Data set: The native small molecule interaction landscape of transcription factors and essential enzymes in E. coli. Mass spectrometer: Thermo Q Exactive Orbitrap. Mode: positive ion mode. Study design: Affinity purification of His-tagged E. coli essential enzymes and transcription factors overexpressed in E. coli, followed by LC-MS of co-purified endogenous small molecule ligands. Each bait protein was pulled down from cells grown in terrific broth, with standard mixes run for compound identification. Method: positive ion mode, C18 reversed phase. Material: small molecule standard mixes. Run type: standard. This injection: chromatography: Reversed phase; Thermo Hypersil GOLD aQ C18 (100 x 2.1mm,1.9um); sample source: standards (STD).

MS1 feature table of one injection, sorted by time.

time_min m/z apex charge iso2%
3.48 408.180 7.2e4 - -
3.48 309.227 4.7e4 - -
3.48 409.183 4.3e4 - -
3.48 331.208 3.4e4 - -
3.48 286.870 2.2e4 - -
3.49 151.075 1.3e5 - -
3.49 612.034 1.1e5 - -
3.49 285.075 9.6e4 - -
3.49 515.027 5.1e4 - -
3.49 406.200 3.6e4 - -
3.49 245.117 3.4e4 - -
3.49 471.796 3.2e4 - -
3.49 192.979 2.9e4 - -
3.49 195.101 2.7e4 - -
3.49 252.958 2.4e4 - -
3.51 313.051 8.9e4 - -
3.51 483.090 6.0e4 - -
3.51 309.036 4.9e4 - -
3.51 327.066 4.6e4 - -
3.51 195.283 3.2e4 - -
3.51 418.988 2.7e4 - -
3.51 186.091 2.2e4 - -
3.51 262.983 1.8e4 - -
3.51 328.321 1.8e4 - -
3.53 222.113 1.1e5 1 -
3.53 228.102 9.9e4 - -
3.53 581.065 5.4e4 - -
3.53 155.107 4.3e4 - -
3.53 341.113 4.1e4 - -
3.53 396.181 2.5e4 - -
3.53 251.975 2.2e4 - -
3.53 312.055 2.2e4 - -
3.53 502.014 1.9e4 - -
3.53 175.096 1.9e4 - -
3.53 401.162 1.8e4 - -
3.55 315.067 2.3e5 1 -
3.55 342.990 2.2e5 1 -
3.55 345.055 2.0e5 - -
3.55 375.016 1.8e5 - -
3.55 226.740 1.6e5 - -
3.55 355.011 1.3e5 - -
3.55 167.107 1.3e5 - -
3.55 370.985 1.2e5 - -
3.55 610.019 1.2e5 1 -
3.55 401.243 1.2e5 1 -
3.55 565.071 1.1e5 - -
3.55 402.993 1.0e5 - -
3.55 383.992 7.6e4 - -
3.55 413.182 7.4e4 - -
3.55 446.164 6.8e4 - -
3.55 324.978 5.9e4 - -
3.55 389.031 5.9e4 - -
3.55 361.000 5.8e4 - -
3.55 314.070 5.8e4 - -
3.55 402.003 5.5e4 - -
3.55 377.016 5.2e4 - -
3.55 416.019 4.9e4 - -
3.55 470.910 4.1e4 - -
3.55 345.028 4.0e4 - -
3.55 327.017 3.8e4 - -
3.55 329.083 3.7e4 - -
3.55 360.955 3.7e4 - -
3.55 289.072 3.5e4 - -
3.55 185.117 3.4e4 - -
3.55 411.848 3.3e4 - -
3.55 296.060 2.7e4 - -
3.55 199.133 2.4e4 - -
3.55 257.138 1.9e4 - -
3.55 243.122 1.8e4 - -
3.55 411.200 1.7e4 - -
3.56 270.052 1.4e5 - -
3.56 286.143 1.4e5 - -
3.56 297.056 1.3e5 1 -
3.56 225.110 1.2e5 - -
3.56 311.072 1.2e5 - -
3.56 194.118 1.0e5 - -
3.56 275.057 8.8e4 - -
3.56 217.143 6.0e4 - -
3.56 231.159 3.8e4 - -
3.56 354.087 3.8e4 - -
3.56 320.186 3.6e4 - -
3.56 418.189 2.8e4 - -
3.56 473.238 2.6e4 - -
3.56 203.128 2.5e4 - -
3.56 310.075 2.4e4 - -
3.56 178.123 2.2e4 - -
3.56 485.812 2.2e4 - -
3.56 260.918 2.0e4 - -
3.56 255.195 1.8e4 - -
3.56 190.010 1.7e4 - -
3.56 191.070 1.6e4 - -
3.58 517.208 1.9e5 1 -
3.58 384.144 1.4e5 1 -
3.58 381.137 1.1e5 - -
3.58 249.112 5.9e4 - -
3.58 231.102 2.3e4 - -
3.58 186.149 1.9e4 - -
3.60 203.104 1.8e5 - -
3.60 261.024 9.8e4 - -
3.60 350.139 9.4e4 1 -
3.60 398.163 7.4e4 - -
3.60 267.120 7.2e4 - -
3.60 332.070 5.2e4 - -
3.60 175.115 4.5e4 - -
3.60 263.089 3.6e4 - -
3.60 544.223 3.2e4 - -
3.60 333.073 2.9e4 - -
3.60 313.072 2.9e4 - -
3.60 279.034 2.5e4 - -
3.60 439.806 2.4e4 - -
3.60 208.883 1.8e4 - -
3.62 189.576 1.9e5 2 -
3.62 288.180 1.1e5 - -
3.62 251.070 8.3e4 - -
3.62 279.065 7.7e4 - -
3.62 242.139 2.8e4 - -
3.62 374.178 2.5e4 - -
3.62 189.131 2.5e4 - -
3.62 298.107 2.4e4 - -
3.62 275.040 2.2e4 - -
3.62 455.227 1.8e4 - -
3.62 180.110 1.6e4 - -
3.63 163.075 1.3e5 - -
3.63 234.113 9.1e4 - -
3.63 320.092 7.5e4 - -
3.63 271.133 7.1e4 - -
3.63 324.127 6.6e4 - -
3.63 158.027 5.3e4 - -
3.63 220.076 3.1e4 - -
3.63 222.000 2.7e4 - -
3.63 318.191 2.2e4 - -
3.65 272.143 1.0e5 1 -
3.65 190.092 9.2e4 - -
3.65 306.171 7.3e4 - -
3.65 576.246 6.9e4 - -
3.65 269.117 6.5e4 - -
3.65 250.180 4.6e4 - -
3.65 384.112 4.2e4 - -
3.65 462.192 3.7e4 - -
3.65 440.046 2.4e4 - -
3.65 272.855 2.4e4 - -
3.65 338.139 2.2e4 - -
3.65 467.875 2.1e4 - -
3.65 252.244 2.1e4 - -
3.65 250.124 2.0e4 - -
3.67 299.128 1.0e5 - -
3.67 386.127 8.2e4 - -
3.67 307.181 7.9e4 - -
3.67 387.171 4.5e4 - -
3.67 425.826 4.4e4 - -
3.67 448.155 3.7e4 - -
3.67 422.163 3.6e4 - -
3.67 450.153 2.4e4 - -
3.67 186.928 2.2e4 - -
3.67 322.144 2.1e4 - -
3.69 356.149 5.6e4 - -
3.69 212.165 5.4e4 - -
3.69 387.201 2.2e4 - -
3.69 236.015 1.8e4 - -
3.69 271.191 1.8e4 - -
3.71 342.990 2.0e5 1 -
3.71 592.030 1.1e5 1 -
3.71 349.038 1.1e5 - -
3.71 402.994 9.4e4 1 -
3.71 345.055 9.4e4 - -
3.71 609.281 6.0e4 - -
3.71 284.092 4.9e4 - -
3.71 285.040 4.5e4 - -
3.71 318.280 2.5e4 - -
3.71 385.070 2.3e4 - -
3.71 382.938 2.2e4 - -
3.71 187.060 2.2e4 - -
3.71 224.092 2.1e4 - -
3.71 353.196 1.9e4 - -
3.71 224.460 1.8e4 - -
3.71 371.228 1.8e4 - -
3.72 338.196 1.8e5 1 -
3.72 286.144 1.4e5 1 -
3.72 226.739 1.2e5 - -
3.72 296.060 1.1e5 1 64
3.72 310.202 8.2e4 - -
3.72 310.076 7.4e4 - -
3.72 355.011 7.3e4 - -
3.72 324.978 5.3e4 - -
3.72 405.176 5.0e4 - -
3.72 214.180 4.9e4 - -
3.72 383.993 4.1e4 - -
3.72 211.097 3.6e4 - -
3.72 327.018 2.8e4 - -
3.72 345.028 2.8e4 - -
3.72 347.051 2.5e4 - -
3.72 402.005 2.4e4 - -
3.72 421.170 2.4e4 - -
3.72 341.064 2.2e4 - -
3.72 379.956 1.9e4 - -
3.72 369.977 1.9e4 - -
3.72 191.000 1.7e4 - -
3.74 529.197 2.4e5 1 -
3.74 301.071 1.1e5 1 -
3.74 259.118 7.4e4 - -
3.74 469.176 6.3e4 - -
3.74 343.152 2.2e4 - -
3.74 356.223 1.8e4 - -
3.76 283.133 1.5e5 1 -
3.76 235.097 9.0e4 - -
3.76 320.295 4.6e4 - -
3.76 323.125 3.6e4 - -
3.76 318.170 3.0e4 - -
3.76 311.147 3.0e4 - -
3.76 173.096 1.9e4 - -
3.76 317.158 1.9e4 - -
3.78 426.147 5.6e4 - -
3.78 377.959 4.6e4 - -
3.78 253.107 3.7e4 - -
3.78 391.975 3.2e4 - -
3.78 261.111 2.5e4 - -
3.78 337.163 2.2e4 - -
3.78 417.907 2.0e4 - -
3.78 321.132 1.8e4 - -
3.80 259.123 1.7e5 - -
3.80 420.181 1.6e5 1 -
3.80 305.129 9.9e4 - -
3.80 304.121 9.1e4 - -
3.80 303.113 8.9e4 - -
3.80 363.053 7.2e4 - -
3.80 192.138 4.8e4 - -
3.80 306.149 4.1e4 - -
3.81 331.115 1.7e5 1 -
3.81 188.071 1.4e5 - -
3.81 555.181 6.9e4 - -
3.81 511.187 6.3e4 - -
3.81 376.975 3.9e4 - -
3.81 182.977 2.0e4 - -
3.83 202.086 1.5e5 - -
3.83 250.090 1.3e5 - -
3.83 277.128 1.1e5 - -
3.83 524.264 6.3e4 - -
3.83 346.144 5.5e4 - -
3.83 613.238 4.9e4 - -
3.83 273.139 4.8e4 - -
3.83 231.159 4.4e4 - -
3.83 172.133 4.3e4 - -
3.83 328.212 4.0e4 - -
3.83 175.087 3.4e4 - -
3.83 614.180 3.4e4 - -
3.83 291.090 3.3e4 - -
3.83 295.153 3.2e4 - -
3.83 189.127 3.0e4 - -
3.83 351.179 2.8e4 - -
3.83 318.137 2.8e4 - -
3.83 295.117 2.7e4 - -
3.83 308.201 2.7e4 - -
3.83 245.175 2.3e4 - -
3.83 241.107 2.1e4 - -
3.83 462.269 2.1e4 - -
3.83 253.216 1.9e4 - -
3.83 289.179 1.8e4 - -
3.85 283.154 2.1e5 - -
3.85 239.070 1.9e5 - -
3.85 500.305 1.8e5 1 -
3.85 237.149 1.8e5 1 -
3.85 544.268 1.7e5 1 -
3.85 339.269 1.4e5 - -
3.85 558.219 1.3e5 - -
3.85 552.228 1.3e5 - -
3.85 497.174 1.2e5 - -
3.85 517.331 1.0e5 - -
3.85 632.238 1.0e5 - -
3.85 300.181 1.0e5 - -
3.85 553.215 9.4e4 - -
3.85 553.229 8.7e4 - -
3.85 534.218 8.3e4 - -
3.85 607.226 8.2e4 1 -
3.85 538.278 7.8e4 - -
3.85 552.257 7.4e4 - -
3.85 612.182 6.8e4 - -
3.85 504.277 6.6e4 - -
3.85 354.173 6.5e4 1 -
3.85 567.231 6.4e4 - -
3.85 595.226 6.0e4 - -
3.85 700.154 5.8e4 - -
3.85 641.232 5.8e4 - -
3.85 401.217 5.6e4 - -
3.85 201.164 5.5e4 - -
3.85 275.618 5.0e4 - -
3.85 713.162 4.9e4 - -
3.85 251.092 4.7e4 - -
3.85 690.125 4.7e4 - -
3.85 321.258 4.1e4 - -
3.85 284.186 4.1e4 - -
3.85 269.103 3.5e4 - -
3.85 441.210 3.4e4 - -
3.85 383.206 3.1e4 - -
3.85 193.086 3.0e4 - -
3.85 289.142 2.8e4 - -
3.85 254.066 2.7e4 - -
3.85 349.164 2.1e4 - -
3.85 217.122 1.9e4 - -
3.85 261.149 1.9e4 - -
3.85 363.179 1.7e4 - -
3.85 361.164 1.7e4 - -
3.87 245.079 2.5e5 - -
3.87 356.280 1.8e5 - -
3.87 223.097 9.2e4 - -
3.87 323.021 8.8e4 - -
3.87 169.122 3.9e4 - -
3.87 226.952 3.5e4 - -
3.87 265.107 2.5e4 - -
3.87 151.112 2.2e4 - -
3.87 385.222 2.0e4 - -
3.89 285.139 2.4e5 - -
3.89 307.097 9.2e4 - -
3.89 192.048 5.9e4 - -
3.89 233.117 5.8e4 - -
3.89 240.160 5.0e4 - -
3.89 329.128 2.9e4 - -
3.89 193.056 2.7e4 - -
3.90 242.064 1.7e5 - -
3.90 200.053 1.2e5 - -
3.90 199.045 1.1e5 - -
3.90 323.058 1.1e5 - -
3.90 338.196 9.0e4 - -
3.90 245.115 4.6e4 - -
3.90 209.079 3.4e4 - -
3.92 266.173 9.5e4 - -
3.92 244.191 8.1e4 - -
3.92 306.056 5.4e4 - -
3.94 265.052 2.3e5 - -
3.94 314.081 1.9e5 - -
3.94 342.113 1.7e5 - -
3.94 297.079 1.7e5 - -
3.94 195.102 1.5e5 - -
3.94 303.139 1.4e5 - -
3.94 356.093 1.2e5 - -
3.94 285.128 1.2e5 - -
3.94 267.090 1.0e5 - -
3.94 319.040 1.0e5 - -
3.94 277.141 9.0e4 - -
3.94 273.108 8.0e4 - -
3.94 345.105 6.8e4 - -
3.94 180.136 6.7e4 - -
3.94 400.999 6.2e4 - -
3.94 289.123 5.6e4 - -
3.94 263.127 2.3e4 - -
3.96 235.152 1.9e5 - -
3.96 211.133 1.8e5 - -
3.96 299.078 1.4e5 - -
3.96 342.077 1.4e5 - -
3.96 228.196 1.4e5 - -
3.96 175.112 1.3e5 - -
3.96 342.097 1.1e5 - -
3.96 300.076 9.9e4 - -
3.96 383.172 9.6e4 - -
3.96 179.143 4.3e4 - -
3.96 341.106 3.5e4 - -
3.96 362.217 2.9e4 - -
3.96 381.189 2.5e4 - -
3.98 417.152 2.5e5 - -
3.98 387.090 2.5e5 - -
3.98 659.230 2.3e5 - -
3.98 373.074 2.2e5 - -
3.98 349.122 2.1e5 1 -
3.98 385.073 1.9e5 - -
3.98 366.056 1.7e5 - -
3.98 450.191 1.7e5 - -
3.98 386.082 1.6e5 - -
3.98 371.134 1.5e5 - -
3.98 345.128 1.3e5 - -
3.98 372.066 1.2e5 - -
3.98 268.100 1.1e5 - -
3.98 302.152 1.1e5 - -
3.98 400.097 1.0e5 - -
3.98 279.093 9.6e4 - -
3.98 285.148 9.4e4 - -
3.98 402.087 8.5e4 - -
3.98 455.226 8.0e4 - -
3.98 348.126 6.3e4 - -
3.98 395.170 5.9e4 - -
3.98 542.185 5.9e4 - -
3.98 433.077 5.2e4 - -
3.98 166.099 5.0e4 - -
3.98 412.197 4.8e4 - -
3.98 202.217 4.6e4 - -
3.98 440.197 4.5e4 - -
3.98 450.270 3.1e4 - -
3.98 177.164 2.2e4 - -
3.99 309.129 2.5e5 1 -
3.99 511.185 2.2e5 - -
3.99 271.133 1.9e5 1 -
3.99 255.138 1.8e5 1 -
3.99 344.166 1.7e5 - -
3.99 301.143 1.5e5 - -
3.99 165.091 1.3e5 - -
3.99 262.238 1.2e5 - -
3.99 243.138 1.0e5 - -
3.99 495.138 9.3e4 - -
3.99 299.128 8.8e4 - -
3.99 308.133 6.3e4 - -
3.99 344.185 6.2e4 - -
3.99 330.170 5.6e4 - -
